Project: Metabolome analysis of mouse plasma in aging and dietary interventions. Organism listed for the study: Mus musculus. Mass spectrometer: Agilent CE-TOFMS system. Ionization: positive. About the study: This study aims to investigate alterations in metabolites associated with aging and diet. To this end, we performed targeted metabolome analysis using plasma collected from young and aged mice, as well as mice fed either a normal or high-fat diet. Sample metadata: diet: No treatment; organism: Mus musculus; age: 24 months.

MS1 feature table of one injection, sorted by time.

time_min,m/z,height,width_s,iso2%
17.48,66.902,3.3e3,5,-
17.48,203.078,2.7e3,77,-
17.48,64.020,2.6e3,14,-
17.49,107.069,3.3e3,8,-
17.52,116.996,5.2e3,14,-
17.52,182.038,3.0e3,15,-
17.54,66.898,3.5e3,15,-
17.55,66.357,6.5e3,5,-
17.57,413.330,3.2e3,5,-
17.57,67.280,2.8e3,7,-
17.59,487.358,3.0e3,43,-
17.60,107.072,3.5e3,29,-
17.62,183.211,2.3e3,29,-
17.63,487.366,2.6e3,5,-
17.64,93.050,4.0e3,18,-
17.67,93.054,3.7e3,7,-
17.68,66.587,4.7e3,7,-
17.68,162.995,3.9e3,13,-
17.72,66.804,3.5e3,5,-
17.72,59.050,2.7e3,1201,-
17.72,251.080,2.4e3,5,-
17.72,64.914,2.3e3,3,-
17.73,66.361,6.2e3,6,-
17.73,97.202,2.3e3,6,-
17.74,64.019,2.8e3,24,-
17.74,68.072,2.5e3,6,-
17.75,65.785,1.2e4,7,-
17.76,116.996,5.1e3,13,-
17.77,93.050,3.8e3,9,-
17.77,125.039,2.8e3,41,-
17.79,385.290,2.6e3,11,-
17.79,101.009,2.4e3,22,-
17.79,197.224,2.3e3,7,-
17.79,267.228,2.3e3,6,-
17.80,66.841,3.5e3,5,-
17.83,147.046,6.8e3,13,-
17.84,68.022,3.9e3,19,-
17.85,66.484,5.1e3,5,-
17.86,67.025,3.3e3,7,-
17.87,134.044,6.6e3,7,-
17.87,83.149,2.6e3,6,-
17.88,84.962,2.8e3,157,-
17.89,144.104,7.6e3,6,-
17.89,162.995,4.4e3,19,-
17.89,165.008,2.7e3,15,-
17.89,166.080,2.3e3,5,-
17.90,55.037,1.0e4,8,-
17.90,68.067,2.5e3,8,-
17.92,93.054,4.3e3,14,-
17.93,118.087,3.0e3,7,-
17.93,101.013,2.5e3,10,-
17.94,162.990,3.4e3,9,-
17.94,251.073,2.7e3,13,-
17.95,66.653,4.2e3,12,-
17.95,67.347,2.4e3,6,-
17.96,97.202,2.6e3,9,-
17.96,67.290,2.5e3,5,-
17.97,129.033,9.7e3,36,-
17.98,93.050,4.0e3,37,-
17.98,487.358,2.8e3,33,-
18.00,66.230,7.9e3,4,-
18.02,64.863,2.3e3,5,-
18.03,83.149,2.5e3,7,-
18.04,214.050,1.2e4,7,-
18.04,427.099,5.1e3,8,-
18.04,67.209,3.0e3,5,-
18.04,214.555,2.5e3,7,-
18.05,64.980,2.7e3,8,-
18.05,182.038,2.5e3,3,-
18.06,129.029,9.3e3,7,-
18.07,65.818,1.2e4,6,-
18.07,297.245,2.7e3,5,-
18.09,165.008,2.7e3,9,-
18.10,182.033,3.3e3,11,-
18.10,125.039,2.8e3,36,-
18.10,385.291,2.6e3,24,-
18.10,64.016,2.4e3,8,-
18.10,203.084,2.3e3,8,-
18.12,55.037,1.0e4,13,-
18.12,68.998,5.6e3,193,-
18.12,66.483,5.4e3,5,-
18.12,297.238,2.6e3,3,-
18.13,66.024,8.5e3,7,-
18.17,311.254,4.6e3,40,-
18.18,66.437,5.3e3,5,-
18.18,116.996,5.0e3,17,-
18.18,162.995,4.0e3,16,-
18.18,164.992,2.3e3,9,-
18.22,129.033,9.4e3,28,-
18.22,65.995,8.9e3,6,-
18.22,66.028,8.3e3,5,-
18.22,97.202,2.4e3,8,-
18.23,65.968,9.0e3,5,-
18.24,147.041,6.7e3,8,-
18.24,158.107,5.0e3,5,-
18.26,66.832,3.8e3,7,-
18.26,67.030,3.1e3,7,-
18.26,487.365,2.9e3,5,-
18.26,197.229,2.5e3,165,-
18.26,267.228,2.3e3,3,-
